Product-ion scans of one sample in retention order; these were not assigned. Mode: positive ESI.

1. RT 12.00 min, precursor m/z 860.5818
#m/e	I
91.0624	10
141.0860	15
157.1215	9
186.1226	7
337.0999	7
425.3787	12
549.4296	14
678.5847	10
679.4536	9
722.5861	8
792.5910	100
793.5935	45
794.5959	15
803.2173	7

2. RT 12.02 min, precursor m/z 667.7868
#m/e	I
117.0871	24
175.1300	38
233.1715	22
389.2485	47
438.2832	23
438.7880	22
447.2891	60
467.3057	31
505.3374	51
563.3754	34
621.4188	32
664.5538	61
665.5630	66
667.7897	100

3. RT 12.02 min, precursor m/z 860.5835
#m/e	I
266.2051	5
295.2263	5
337.1024	7
380.2552	5
389.2473	5
425.3777	10
549.4240	6
579.3712	5
790.5719	5
792.5959	100
793.5934	53
794.6071	16
857.6333	8
858.6544	5

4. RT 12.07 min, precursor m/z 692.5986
#m/e	I
133.0850	11
255.2280	100
256.2350	11
283.1693	13
283.2613	17
297.2752	12
364.9770	9
437.3402	14
667.4403	29
667.7847	17
668.1315	13
689.4778	16
689.5392	13
690.5685	9

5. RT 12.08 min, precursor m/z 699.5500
#m/e	I
133.0791	10
242.9334	8
283.2668	13
297.1331	9
309.2732	74
311.2950	10
340.2428	8
363.9404	9
389.2547	8
631.4645	12
668.4651	10
696.5887	19
697.5549	100
699.5533	23

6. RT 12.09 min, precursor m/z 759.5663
#m/e	I
99.0759	27
115.0705	32
117.0865	68
157.1178	44
175.1297	100
215.1408	42
233.1712	79
389.2478	33
447.2970	30
505.3328	34
563.3700	29
621.4200	32
679.4565	35
737.5015	34

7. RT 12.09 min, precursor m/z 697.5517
#m/e	I
147.1213	10
209.1446	9
283.2581	12
303.2593	9
351.2480	9
409.2518	9
415.2888	10
631.4628	16
632.4692	10
657.7657	10
694.5616	10
694.5948	13
695.5757	31
697.5589	100

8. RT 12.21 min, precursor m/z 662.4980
#m/e	I
117.0866	79
157.1184	46
175.1285	83
186.1195	43
233.1718	100
309.2760	71
310.2787	65
311.2882	33
389.2498	56
447.2893	46
448.2893	39
505.3310	30
563.3710	48
621.4210	39

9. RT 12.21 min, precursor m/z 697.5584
#m/e	I
207.1021	14
226.9538	12
264.2649	13
265.1634	9
283.2569	15
309.2835	9
329.2174	12
361.2345	10
371.2562	16
631.4646	34
694.5554	9
695.5270	10
695.5784	49
697.5657	100

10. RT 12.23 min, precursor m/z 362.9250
#m/e	I
105.0304	100
106.0320	22
121.0954	7
158.9684	9
163.0723	50
164.0742	9
166.0783	5
223.0923	5
243.0952	6
243.1198	8
305.1666	5
311.2346	5
361.1767	10
361.2285	10

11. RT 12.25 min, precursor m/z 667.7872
#m/e	I
117.0853	33
157.1196	46
175.1299	75
233.1731	49
337.1074	46
365.1324	52
371.2360	37
389.2467	61
447.2959	37
505.3251	49
563.3749	54
664.5606	91
665.5547	100
667.7954	90

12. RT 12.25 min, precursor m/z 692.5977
#m/e	I
139.1133	6
141.1095	7
189.1599	6
226.9477	11
255.2319	100
256.2336	17
283.2582	24
297.2758	23
309.2772	11
404.2477	8
483.8517	7
622.5309	8
667.4569	7
690.5527	7

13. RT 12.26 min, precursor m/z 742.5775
#m/e	I
226.9493	35
255.2311	21
283.2663	36
331.1875	30
331.2994	21
398.3819	24
421.3425	25
455.3076	26
686.4695	24
739.5009	21
739.5641	50
739.6044	58
740.5419	22
742.5775	100

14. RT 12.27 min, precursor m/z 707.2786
#m/e	I
121.0947	2
158.9616	3
175.1218	3
209.1140	2
243.0905	2
267.1570	4
280.1770	2
361.2324	5
365.1359	100
366.1375	16
371.2587	3
391.1807	2
506.3281	3
641.4438	2

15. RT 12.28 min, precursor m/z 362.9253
#m/e	I
105.0285	44
106.0324	6
107.0778	6
119.0804	4
158.9626	6
160.0282	3
163.0724	100
164.0767	4
237.0481	4
243.1042	7
246.0169	3
328.2185	3
360.2910	3
361.2205	3

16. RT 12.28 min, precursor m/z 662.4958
#m/e	I
115.0691	38
117.0880	21
157.1142	22
166.1262	25
175.1318	42
215.1385	23
233.1731	22
302.2101	21
309.2759	100
310.2842	41
311.2907	53
389.2471	34
505.3355	26
563.3737	36

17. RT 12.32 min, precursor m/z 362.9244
#m/e	I
90.9724	7
105.0294	53
106.0319	6
158.9627	18
163.0726	100
164.0816	20
166.0826	6
243.0955	15
305.2039	10
361.1664	6

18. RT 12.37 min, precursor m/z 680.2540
#m/e	I
117.0868	2
233.1708	2
243.1005	2
337.1020	45
338.1067	11
339.1075	2
365.1339	100
366.1372	19
367.1387	3
389.2522	2
447.2877	2
505.3390	1
563.3796	1
621.4221	2

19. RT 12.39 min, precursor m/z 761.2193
#m/e	I
117.0863	80
157.1187	55
175.1299	100
233.1747	81
244.1617	40
273.1816	41
291.2123	52
349.2529	36
438.2873	42
505.3340	60
563.3765	47
621.4158	39
679.4561	60
737.4993	37

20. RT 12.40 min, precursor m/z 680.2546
#m/e	I
90.9713	1
117.0866	2
158.9588	1
337.1024	47
338.1070	8
339.1088	2
365.1341	100
366.1388	24
367.1365	4
389.2521	2
438.2791	2
505.3272	3
563.3784	2
621.4190	2

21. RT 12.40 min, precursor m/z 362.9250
#m/e	I
90.9705	6
105.0305	100
106.0348	19
158.9604	7
163.0738	21
164.0772	11
233.0164	5
243.0995	6
279.1360	14

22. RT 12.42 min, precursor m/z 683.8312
#m/e	I
115.0719	41
117.0873	59
157.1206	45
186.1198	40
233.1709	57
291.2145	41
337.1035	42
338.1099	51
365.1344	76
366.1380	100
367.1391	35
438.2850	38
447.2868	45
563.3775	63

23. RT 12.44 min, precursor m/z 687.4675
#m/e	I
175.1280	36
233.1706	58
247.8292	54
305.8714	36
331.2106	44
389.2524	58
409.2604	59
429.2809	51
438.2832	58
447.2925	76
467.3047	38
505.3350	42
621.4272	52
679.4628	100

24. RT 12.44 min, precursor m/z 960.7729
#m/e	I
123.0366	5
163.0581	7
247.8169	5
308.1361	6
309.2751	100
310.2783	24
311.2863	8
353.3002	6
365.1321	10
386.8987	6
729.0237	7
898.7970	6
958.7473	6
960.7783	12

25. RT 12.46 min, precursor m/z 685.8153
#m/e	I
117.0866	100
175.1297	72
233.1693	84
273.1851	42
302.2042	47
389.2515	83
438.2843	55
447.2898	97
448.2960	42
505.3344	71
563.3734	74
621.4121	51
679.4659	56
683.5491	41

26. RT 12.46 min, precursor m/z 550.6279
#m/e	I
99.0386	5
105.0615	5
124.0879	7
133.0990	6
145.0971	5
176.1180	6
219.0216	5
268.2599	5
337.1041	6
338.1057	5
421.3845	5
477.4660	5
548.3444	7
550.6281	100

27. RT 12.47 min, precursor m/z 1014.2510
#m/e	I
115.0720	71
117.0860	53
118.0924	31
157.1174	32
159.1404	33
175.1310	37
192.1611	38
233.1709	100
505.3405	68
679.4792	51
737.5139	41
795.5297	33
853.5905	43
1014.2402	47

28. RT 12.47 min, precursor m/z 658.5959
#m/e	I
227.9532	8
249.1068	11
259.0864	10
265.1339	9
281.2508	15
309.2792	100
310.2831	19
311.2882	28
312.3062	12
317.1664	31
333.2035	8
337.1052	10
373.2587	10
656.5513	9

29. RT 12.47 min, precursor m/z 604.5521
#m/e	I
121.0942	8
166.1630	8
196.0874	8
239.9818	9
245.2181	13
255.2306	100
256.2346	19
261.1094	13
291.1527	11
319.2339	9
338.0999	9
365.1323	20
365.2254	8
366.1438	9

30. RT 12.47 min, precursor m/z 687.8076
#m/e	I
233.1705	47
283.2618	60
389.2475	61
409.2644	62
447.2875	61
467.8047	51
496.3263	52
505.3317	59
563.3705	43
621.4167	58
666.6335	49
679.4522	53
685.4417	100
687.8064	50

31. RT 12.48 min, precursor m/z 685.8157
#m/e	I
117.0857	100
157.1168	51
175.1279	89
186.1222	86
233.1725	85
291.2137	53
331.2083	47
389.2469	76
438.2822	58
447.2933	100
505.3339	88
563.3757	63
621.4172	56
679.4556	64

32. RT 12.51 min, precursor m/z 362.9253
#m/e	I
105.0286	100
106.0321	11
163.0725	23
176.1458	8
319.1656	5

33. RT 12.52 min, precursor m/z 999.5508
#m/e	I
115.0688	3
148.0510	2
163.0790	3
226.9488	3
233.0227	2
252.1550	2
268.2103	3
337.1013	100
338.1082	15
525.8595	2
685.4335	14
686.4357	9
687.0403	2
996.8017	2

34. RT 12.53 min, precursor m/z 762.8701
#m/e	I
115.0704	42
117.0873	69
157.1196	46
175.1297	100
186.1215	44
215.1423	47
233.1707	92
273.1844	36
438.7907	41
447.2973	45
467.3050	43
505.3351	46
563.3752	36
737.5021	65

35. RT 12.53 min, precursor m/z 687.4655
#m/e	I
175.1293	6
186.1235	7
215.1422	4
273.1850	4
380.2412	4
389.2469	7
447.2951	11
496.3377	5
505.3383	6
563.3755	6
564.3754	5
621.4119	5
679.4568	5
685.4327	100

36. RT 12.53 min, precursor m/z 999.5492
#m/e	I
87.0383	1
158.9659	1
166.0513	1
235.1648	1
309.2671	1
337.0030	1
337.0499	1
337.1026	100
338.1073	17
339.1146	4
685.4346	11
686.4374	4
687.4372	2
758.5158	1

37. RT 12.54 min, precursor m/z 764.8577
#m/e	I
233.1725	82
302.2109	50
389.2499	84
409.2607	54
438.2878	58
445.2834	55
447.2926	53
467.3022	88
506.3372	55
679.4531	84
737.4973	68
738.5043	63
762.5601	76
764.8583	100

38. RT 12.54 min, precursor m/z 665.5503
#m/e	I
226.9491	7
309.2690	10
311.2984	10
351.2304	8
365.1411	8
439.1943	16
495.2643	100
496.2664	19
551.3242	62
552.3306	21
607.3887	25
608.3865	9
663.4506	8
663.5482	40

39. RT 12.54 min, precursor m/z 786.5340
#m/e	I
123.0914	12
124.0836	100
125.0832	29
127.0575	9
262.2464	29
311.3024	11
445.2338	16
446.2309	12
765.1822	9
783.2251	12
783.5461	29
783.6247	11
783.6758	10
784.5829	22

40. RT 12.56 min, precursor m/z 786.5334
#m/e	I
124.0826	100
124.1137	4
125.0850	17
167.1089	5
226.9441	4
262.2463	7
445.2248	10
604.5770	4
764.5190	8
765.5449	4
783.5998	11
783.8752	6
784.1836	5
784.6900	4

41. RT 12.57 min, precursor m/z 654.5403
#m/e	I
167.1100	2
183.0982	3
195.0950	5
309.2769	4
317.1676	14
337.1032	100
337.1606	2
338.1058	49
339.1039	6
343.2263	3
365.1332	3
651.5439	4
652.5433	4
654.5328	6

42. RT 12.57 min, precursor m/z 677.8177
#m/e	I
175.1317	3
233.1738	2
337.1017	40
338.1046	7
365.1332	74
366.1367	20
495.2761	2
551.3274	18
552.3318	5
607.3904	49
608.3928	12
663.4536	100
664.4565	27
665.4545	2

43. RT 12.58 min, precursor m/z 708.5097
#m/e	I
365.1324	100
366.1398	17
439.1989	6
440.2022	5
495.2610	35
496.2634	10
551.3255	50
552.3320	22
607.3859	48
608.3930	24
609.3947	8
663.4474	35
664.4537	18
665.4471	10

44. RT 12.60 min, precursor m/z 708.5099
#m/e	I
365.1335	100
366.1356	11
367.1396	7
439.2032	9
495.2645	35
496.2680	15
551.3289	61
552.3315	20
607.3881	63
608.3909	24
663.4547	51
664.4587	34
665.4496	8
687.4630	6

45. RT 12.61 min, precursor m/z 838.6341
#m/e	I
117.0878	10
175.1240	15
177.1272	9
183.2071	12
283.2637	21
301.2043	10
311.2924	32
312.2966	16
351.7201	10
359.0221	10
505.3347	11
549.4280	9
638.9339	9
838.6426	100

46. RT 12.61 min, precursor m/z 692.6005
#m/e	I
226.9469	10
241.1643	7
255.2291	100
255.2766	7
256.2312	17
283.2588	22
297.2714	35
311.2878	8
379.2606	11
689.4714	11
689.5312	7
689.5960	7
690.5538	11
692.6100	26

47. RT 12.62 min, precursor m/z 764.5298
#m/e	I
100.1088	24
117.0864	24
157.1169	22
175.1301	37
233.1725	40
447.2882	21
467.3121	22
505.3489	23
563.3784	49
621.4244	30
679.4545	23
737.5209	30
762.5600	38
764.5258	100

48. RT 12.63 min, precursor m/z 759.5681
#m/e	I
97.0722	30
100.1080	37
117.0891	56
175.1296	84
186.1203	31
215.1426	20
233.1720	100
291.2178	29
438.7858	18
445.2306	46
447.2931	44
505.3315	23
563.3784	19
679.4564	37

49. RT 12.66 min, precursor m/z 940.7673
#m/e	I
149.1278	10
159.1110	9
210.1170	10
226.9445	9
277.1391	8
283.2611	100
357.2097	9
413.2589	9
434.2579	9
441.3089	9
570.3894	9
870.6270	12
937.6926	13
937.7462	10

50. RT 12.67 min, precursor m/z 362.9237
#m/e	I
105.0284	100
105.0479	13
106.0354	10
106.0684	7
163.0686	19
164.0715	16
208.0849	8
226.9509	8
243.0891	6
306.1621	10
318.2632	6

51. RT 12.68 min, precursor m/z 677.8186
#m/e	I
226.9468	3
283.2569	2
337.1012	52
338.1078	8
365.1335	100
366.1375	21
367.1369	3
495.2550	2
551.3302	7
552.3343	3
607.3879	18
608.3934	6
663.4512	42
664.4500	9

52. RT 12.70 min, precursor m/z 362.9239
#m/e	I
90.9747	8
105.0284	100
106.0371	6
158.9648	11
163.0667	20
164.0758	8
212.0776	4
226.9537	4
237.1084	10
314.2820	5
320.1419	7

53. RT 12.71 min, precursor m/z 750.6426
#m/e	I
117.0859	10
177.0860	8
219.1721	8
255.2264	7
269.2477	13
283.2583	100
311.2887	24
351.2109	10
411.3515	9
438.2864	7
681.5214	8
747.5928	21
748.5895	8
748.6404	14

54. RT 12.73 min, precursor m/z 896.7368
#m/e	I
118.0910	9
203.1836	9
205.1390	8
226.9443	18
283.2602	100
284.2634	38
371.2306	12
615.4712	9
838.6497	14
893.6901	21
893.7339	17
894.6411	10
894.7381	9
896.7352	36

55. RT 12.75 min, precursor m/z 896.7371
#m/e	I
87.0387	8
123.0761	8
159.1371	9
165.0831	8
283.2614	100
284.2601	17
285.2750	8
293.1992	15
316.2907	12
477.2350	8
838.6232	11
893.7729	10
894.6974	13
896.7330	47

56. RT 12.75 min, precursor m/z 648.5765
#m/e	I
251.1201	1
255.2277	13
256.2337	1
283.2599	3
297.2787	2
298.2799	1
337.1016	100
338.1026	10

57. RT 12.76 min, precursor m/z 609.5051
#m/e	I
120.0826	4
173.1128	5
200.9459	6
207.1400	4
226.9518	6
256.2340	5
267.1223	4
295.2022	12
337.1014	12
338.1024	5
338.1271	3
589.4742	4
607.5117	11
609.5060	100

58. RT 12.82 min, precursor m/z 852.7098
#m/e	I
137.1304	10
140.0710	10
158.9594	10
177.1075	10
226.9445	11
283.2601	100
284.2674	18
285.2700	15
293.1796	11
413.3719	16
849.6407	11
849.6974	11
850.6888	21
852.7004	37

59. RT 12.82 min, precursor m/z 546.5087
#m/e	I
124.0836	14
158.9641	12
215.0662	11
227.1933	17
239.1550	12
255.2277	100
256.1617	14
256.2343	64
260.1057	11
269.1326	12
283.2623	73
284.2639	68
329.3204	13
337.1042	66

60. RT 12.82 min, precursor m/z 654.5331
#m/e	I
107.9626	1
158.9638	2
183.0994	2
213.1070	3
295.1857	2
317.1703	5
337.1028	100
338.1047	55
339.1114	7
340.1063	2
651.5500	8
652.5218	2
652.5579	6
654.5309	7

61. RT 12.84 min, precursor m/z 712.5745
#m/e	I
180.1112	22
227.0526	21
234.0746	22
287.1512	25
366.1420	39
401.2259	27
552.6998	22
608.3936	23
642.4426	28
648.5602	23
664.4538	21
686.8008	44
710.5412	39
712.5709	100

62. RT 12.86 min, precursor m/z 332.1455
#m/e	I
77.0282	6
105.0296	100
106.0309	13
149.0547	97
150.0582	31
187.0278	5
240.2606	6

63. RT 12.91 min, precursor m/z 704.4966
#m/e	I
118.0929	5
157.1163	5
158.9575	5
175.1293	9
226.9483	15
233.1735	6
244.1602	6
283.2630	17
365.1335	100
366.1336	14
389.2520	7
447.2956	6
661.4384	5
679.4587	6

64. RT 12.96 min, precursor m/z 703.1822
#m/e	I
117.0891	15
163.0726	12
175.1303	26
226.9491	21
233.1706	25
283.2578	14
291.2149	38
302.2052	11
365.1363	100
447.2950	12
505.3243	24
563.3693	14
622.4325	15
701.5525	15

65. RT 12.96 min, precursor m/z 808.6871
#m/e	I
99.0757	6
117.0895	13
161.0524	6
226.9431	7
235.0942	6
239.2337	6
283.2602	100
284.2648	19
343.2896	6
393.9712	7
659.4825	6
804.6862	8
806.6428	6
808.6873	19

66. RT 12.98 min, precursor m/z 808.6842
#m/e	I
135.1105	5
175.1269	11
197.1307	6
226.9547	8
283.2598	100
284.2620	22
309.2797	11
413.3802	6
414.3715	6
415.3444	7
602.4173	5
671.5233	5
739.5589	6
806.6066	8

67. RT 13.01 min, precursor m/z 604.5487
#m/e	I
149.1368	7
255.2282	100
256.2325	23
261.1007	7
269.2456	12
283.2648	12
291.1871	11
295.1999	11
297.2751	11
300.9389	7
337.1088	7
365.1338	18
366.1424	12
466.1851	7

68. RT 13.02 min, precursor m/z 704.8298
#m/e	I
117.0866	6
157.1175	10
175.1283	8
226.9472	7
244.1664	6
365.1326	100
366.1374	11
389.2475	6
447.2921	16
505.3367	11
506.3401	7
563.3710	7
621.4152	7
679.4591	13

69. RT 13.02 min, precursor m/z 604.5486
#m/e	I
107.0843	9
209.0759	13
243.1010	9
255.0085	10
255.2301	100
256.2337	12
257.2256	9
283.2589	23
284.3342	9
298.2874	12
337.0973	17
365.1415	24
365.1953	10
366.1312	10

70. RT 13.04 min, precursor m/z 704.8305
#m/e	I
115.0701	7
117.0861	6
157.1191	7
175.1321	9
186.1195	7
233.1718	11
283.2626	8
291.2163	8
365.1342	100
366.1385	10
389.2498	5
447.2899	10
621.4145	5
679.4562	10

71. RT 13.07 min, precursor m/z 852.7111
#m/e	I
89.0629	3
111.1446	3
216.9187	3
226.9498	4
283.2601	100
284.2645	26
285.2913	4
345.3088	3
567.4293	3
808.0154	4
849.6318	6
849.6834	6
850.6940	8
852.7167	25

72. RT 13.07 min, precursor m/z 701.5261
#m/e	I
117.0875	43
157.1195	57
175.1282	100
215.1443	23
233.1728	75
291.2184	40
389.2494	30
438.7952	23
447.2900	73
496.3262	22
563.3773	46
621.4211	41
622.4285	23
679.4649	22

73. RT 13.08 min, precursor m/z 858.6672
#m/e	I
159.1133	30
215.1618	33
227.1902	32
280.1895	30
283.2594	91
326.3086	30
421.3554	45
423.3578	42
430.9038	30
721.5936	35
855.6494	48
855.6920	45
855.7812	30
858.6742	100

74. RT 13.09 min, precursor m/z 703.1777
#m/e	I
117.0872	26
157.1200	15
175.1288	16
186.1195	17
226.9475	17
233.1714	36
291.2154	17
365.1328	100
389.2487	21
430.9072	14
447.2886	24
505.3415	20
563.3718	21
679.4587	19

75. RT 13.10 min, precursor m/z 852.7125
#m/e	I
127.1441	6
177.1109	3
183.2032	5
190.1260	4
271.2618	5
283.2606	100
284.2638	16
319.0652	4
439.3617	4
539.3959	3
807.9974	3
849.6743	5
850.7133	6
852.7083	29

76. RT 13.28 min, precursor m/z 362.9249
#m/e	I
90.9718	6
105.0298	100
106.0338	14
147.0804	4
163.0709	38
164.0758	13
164.9210	5
165.0873	4
191.0779	5
212.1392	5
213.1022	5
237.1131	5
323.1675	4
344.1404	5

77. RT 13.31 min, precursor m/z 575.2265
#m/e	I
232.9011	4
233.1432	4
243.0934	7
261.1076	45
263.1184	5
306.9029	5
337.1012	100
338.1060	12
339.1005	9
365.1325	77
366.1324	9
436.4086	4
496.8535	4
532.2210	4

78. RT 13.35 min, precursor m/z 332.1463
#m/e	I
95.0421	1
105.0283	69
105.0534	2
105.0915	1
106.0318	11
149.0556	100
150.0578	15
151.0613	1
173.0847	1
213.1199	1
215.8797	1
220.8320	1
224.9129	1
330.2906	1

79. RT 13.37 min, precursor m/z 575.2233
#m/e	I
95.0072	7
233.0762	13
259.0817	6
261.1049	61
262.1053	16
263.1164	6
337.1021	100
338.1033	36
365.1328	48
366.1343	14
427.1015	9
513.6977	7
519.8092	7
526.8028	6

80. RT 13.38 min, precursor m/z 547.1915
#m/e	I
103.0578	2
197.0009	2
220.9289	2
233.0760	13
234.0817	2
282.8979	2
337.1013	100
337.2027	2
337.8988	2
338.1047	16
339.1063	3
383.0882	3
399.0716	3
478.8491	2

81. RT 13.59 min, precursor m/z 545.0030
#m/e	I
233.0740	11
261.1057	4
266.8838	4
320.1296	5
337.1022	100
338.1016	14
338.7933	5
358.7846	6
371.0787	5
390.8587	5
399.0706	25
402.2850	4
417.0957	7
489.1222	5

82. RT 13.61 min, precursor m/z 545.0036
#m/e	I
123.1483	7
149.0522	18
173.0427	7
215.0148	11
233.0737	26
276.7854	11
294.8777	8
329.0494	8
337.1007	100
338.1055	8
355.0947	7
399.0654	15
417.0914	24
418.0886	13

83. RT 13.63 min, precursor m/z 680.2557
#m/e	I
149.0533	1
170.9401	1
243.0991	2
337.1013	50
338.1021	12
339.1125	2
365.1336	100
366.1373	24
367.1365	3
510.7855	1
532.0491	1
543.6151	1
574.7959	1

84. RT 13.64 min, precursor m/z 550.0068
#m/e	I
133.9657	13
151.9758	9
202.9569	5
216.9457	5
233.0646	4
337.1029	100
338.1054	13
339.1085	4
365.1349	5
470.9801	4
507.9922	5
517.9813	8
526.9933	9
527.5025	5

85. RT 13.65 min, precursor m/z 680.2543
#m/e	I
268.0433	2
277.9447	2
337.1028	59
338.1041	12
339.1050	2
359.1083	2
365.1337	100
365.2192	2
366.1347	32
367.1415	8
568.7904	2
588.1404	2
593.4932	2
597.5862	1

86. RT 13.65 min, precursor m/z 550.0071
#m/e	I
95.0042	7
115.9539	8
149.0528	7
151.9788	11
233.0721	12
264.8518	6
337.1005	100
338.1050	35
361.9380	7
372.8508	10
385.1084	7
393.9489	7
468.7269	10
476.7235	7

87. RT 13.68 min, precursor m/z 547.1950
#m/e	I
105.0306	5
133.9638	6
149.0556	5
184.9451	6
221.0904	5
233.0731	10
336.8153	5
337.1037	100
338.1044	24
367.7796	5
399.0762	12
400.0851	6
461.7079	5
512.8444	5

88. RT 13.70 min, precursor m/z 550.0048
#m/e	I
115.9550	13
134.9680	8
151.9754	6
163.0685	7
233.0762	16
337.1014	100
338.1044	28
339.1113	9
383.9731	8
471.9751	7
480.9915	11
508.9813	12
526.9911	20
528.4997	8

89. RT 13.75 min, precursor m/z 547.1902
#m/e	I
167.9490	4
233.0784	6
266.0104	4
337.1002	100
338.1065	23
348.8461	3
365.1356	6
383.1028	4
399.0692	5
417.0850	6
457.1137	4
463.1166	4
496.0379	3
545.3621	5

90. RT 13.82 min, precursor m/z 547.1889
#m/e	I
116.9539	4
133.9662	4
149.0544	3
233.0720	18
242.9472	4
337.1010	100
338.1015	17
342.9939	5
380.1446	4
417.0833	4
448.7456	3
468.1323	4
482.2823	5
485.0985	4

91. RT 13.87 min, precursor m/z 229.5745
#m/e	I
77.0324	12
94.0429	12
105.0277	100
107.0389	7
113.9591	14
149.0335	8
149.0541	40
149.9902	6
159.0194	7
160.9895	7
201.0095	7
213.0857	9
215.0171	20
219.0173	8

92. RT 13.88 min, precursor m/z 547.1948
#m/e	I
133.9642	7
180.9976	6
222.9381	3
233.0780	13
337.1021	100
338.0291	3
338.1024	22
364.8657	4
366.1960	4
427.0085	4
428.8523	4
451.4898	4
469.1219	4
526.8449	3

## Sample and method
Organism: Homo sapiens
Acquired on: maXis
Study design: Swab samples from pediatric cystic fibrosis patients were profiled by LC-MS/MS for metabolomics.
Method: maXis LC-MS/MS
Clinical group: pediatric cystic fibrosis
Study: Pediatric CF samples
MassIVE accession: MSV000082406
